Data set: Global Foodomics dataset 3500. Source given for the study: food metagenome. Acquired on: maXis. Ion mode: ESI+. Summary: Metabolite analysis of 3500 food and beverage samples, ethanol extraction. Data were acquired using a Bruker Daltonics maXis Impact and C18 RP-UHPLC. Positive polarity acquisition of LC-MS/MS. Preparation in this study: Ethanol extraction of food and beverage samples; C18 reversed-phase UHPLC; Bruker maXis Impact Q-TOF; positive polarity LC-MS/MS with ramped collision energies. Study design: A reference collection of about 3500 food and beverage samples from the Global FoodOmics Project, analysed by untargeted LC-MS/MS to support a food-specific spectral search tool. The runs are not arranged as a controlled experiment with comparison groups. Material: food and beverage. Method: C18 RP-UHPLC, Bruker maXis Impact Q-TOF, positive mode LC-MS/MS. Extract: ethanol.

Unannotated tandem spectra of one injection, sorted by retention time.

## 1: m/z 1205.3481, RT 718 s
mass;Height
307.2630;0.05
309.2806;0.16
310.2837;0.04
1202.3726;0.02
1202.8453;0.02
1203.3798;0.02
1203.8395;0.02
1205.3463;1.00

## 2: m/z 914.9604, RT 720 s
mass;Height
309.2786;0.14
559.5243;0.04
914.9615;1.00

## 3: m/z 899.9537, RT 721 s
mass;Height
309.2784;0.07
310.2849;0.04
559.5048;0.04
897.7544;0.58
899.9546;1.00

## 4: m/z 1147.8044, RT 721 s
mass;Height
283.2635;0.07
307.2633;0.05
309.2776;0.16
310.2807;0.05
1145.8442;0.05
1147.8140;1.00

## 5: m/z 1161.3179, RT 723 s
mass;Height
307.2653;0.03
309.2787;0.11
310.2784;0.03
1157.3206;0.04
1157.8245;0.04
1158.3254;0.06
1158.8391;0.02
1159.2605;0.01
1159.3225;0.02
1161.3210;1.00

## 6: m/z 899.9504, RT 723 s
mass;Height
309.2773;0.07
321.2311;0.04
615.4940;0.05
897.7500;0.55
898.2820;0.05
899.9526;1.00

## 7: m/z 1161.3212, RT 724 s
mass;Height
265.2554;0.02
307.2616;0.04
309.2804;0.12
310.2800;0.02
1157.2910;0.03
1157.8220;0.07
1158.3174;0.02
1158.8364;0.06
1159.3661;0.02
1161.3197;1.00

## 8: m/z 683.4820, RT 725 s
mass;Height
313.2709;0.05
615.4964;1.00
616.5000;0.29
617.4905;0.04

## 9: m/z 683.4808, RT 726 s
mass;Height
90.9776;0.06
117.9626;0.05
615.4967;1.00
616.4983;0.38
617.5050;0.08

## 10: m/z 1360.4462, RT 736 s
mass;Height
265.2521;0.03
309.2797;0.34
310.2841;0.08
1357.4790;0.03
1357.9753;0.03
1358.4668;0.06
1358.9244;0.02
1360.4462;1.00

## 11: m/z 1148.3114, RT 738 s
mass;Height
307.2663;0.06
309.2837;0.05
1148.3148;1.00

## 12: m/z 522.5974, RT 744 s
mass;Height
173.9873;0.05
522.5980;1.00

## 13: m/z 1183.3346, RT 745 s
mass;Height
307.2575;0.02
309.2799;0.07
310.2815;0.03
1180.8250;0.02
1180.8680;0.02
1181.4202;0.01
1183.3329;1.00

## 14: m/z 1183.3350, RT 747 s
mass;Height
265.2532;0.01
307.2635;0.02
309.2785;0.11
310.2879;0.02
1180.3591;0.02
1180.8501;0.02
1183.3357;1.00

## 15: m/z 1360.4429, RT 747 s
mass;Height
109.0996;0.02
309.2811;0.32
310.2816;0.10
1357.9451;0.04
1358.4136;0.02
1358.4899;0.02
1358.8965;0.02
1360.4430;1.00

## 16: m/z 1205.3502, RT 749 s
mass;Height
307.2633;0.01
308.2671;0.01
309.2787;0.10
310.2825;0.04
1202.3541;0.02
1203.3457;0.01
1203.8192;0.01
1205.3462;1.00

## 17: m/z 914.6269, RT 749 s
mass;Height
309.2811;0.03
914.6292;1.00

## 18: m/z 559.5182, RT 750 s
mass;Height
559.4142;0.06
559.5199;1.00

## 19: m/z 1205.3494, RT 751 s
mass;Height
307.2677;0.02
309.2798;0.11
310.2770;0.03
1161.3215;0.02
1161.8157;0.01
1202.8483;0.02
1203.3396;0.02
1205.3479;1.00

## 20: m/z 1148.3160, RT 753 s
mass;Height
309.2771;0.08
1148.3112;1.00

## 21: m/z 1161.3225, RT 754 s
mass;Height
307.2635;0.01
309.2783;0.08
310.2853;0.03
1157.3213;0.02
1157.8179;0.03
1158.3258;0.04
1158.8533;0.02
1159.3508;0.02
1159.7961;0.01
1161.3186;1.00

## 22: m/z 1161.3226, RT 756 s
mass;Height
307.2651;0.02
309.2799;0.09
310.2814;0.01
1125.7883;0.01
1157.3214;0.02
1157.8141;0.03
1158.3225;0.02
1158.8331;0.02
1159.3234;0.01
1161.3204;1.00

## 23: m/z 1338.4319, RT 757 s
mass;Height
309.2795;0.33
310.2781;0.05
1334.4243;0.02
1334.9401;0.02
1335.9684;0.03
1336.4321;0.04
1338.4299;1.00

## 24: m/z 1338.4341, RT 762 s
mass;Height
309.2805;0.24
310.2834;0.06
745.4963;0.02
1334.4293;0.03
1334.9181;0.04
1335.9460;0.03
1336.3926;0.02
1336.4495;0.03
1336.8708;0.02
1338.4316;1.00

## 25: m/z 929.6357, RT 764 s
mass;Height
309.2798;0.17
927.6633;0.04
929.6387;1.00

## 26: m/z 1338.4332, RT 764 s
mass;Height
309.2794;0.21
310.2827;0.05
311.2858;0.02
1182.8284;0.02
1333.9197;0.02
1334.9314;0.03
1335.4283;0.02
1335.9481;0.04
1336.4467;0.03
1338.4330;1.00

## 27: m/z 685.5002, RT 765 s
mass;Height
90.9765;0.04
617.5127;1.00
618.5166;0.48
619.5164;0.13

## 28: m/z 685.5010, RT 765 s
mass;Height
90.9772;0.05
617.4210;0.04
617.5120;1.00
618.5163;0.41
619.5139;0.09

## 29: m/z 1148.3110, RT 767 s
mass;Height
309.2815;0.09
1127.9515;0.04
1146.3208;0.03
1148.3127;1.00

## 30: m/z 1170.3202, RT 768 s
mass;Height
283.2591;0.05
309.2796;0.11
1168.8193;0.06
1170.3250;1.00

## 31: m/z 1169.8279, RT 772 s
mass;Height
309.2802;0.09
1169.8214;1.00

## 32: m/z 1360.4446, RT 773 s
mass;Height
101.0724;0.02
309.2790;0.24
310.2814;0.07
1357.9714;0.02
1358.4586;0.02
1360.4438;1.00

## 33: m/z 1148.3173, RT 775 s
mass;Height
283.2575;0.06
307.2609;0.04
309.2783;0.07
1148.3109;1.00

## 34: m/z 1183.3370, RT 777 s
mass;Height
307.2636;0.03
309.2795;0.08
310.2825;0.03
1180.3467;0.01
1180.8622;0.02
1181.3398;0.01
1183.3341;1.00

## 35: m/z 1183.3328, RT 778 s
mass;Height
265.2565;0.02
307.2644;0.02
309.2809;0.10
310.2832;0.03
1148.3058;0.01
1148.8186;0.01
1179.8381;0.01
1180.8351;0.02
1181.3348;0.01
1183.3333;1.00

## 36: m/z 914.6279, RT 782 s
mass;Height
309.2831;0.08
914.6276;1.00

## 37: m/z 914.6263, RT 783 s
mass;Height
309.2802;0.11
744.4871;0.06
748.5257;0.06
782.5627;0.06
914.6275;1.00
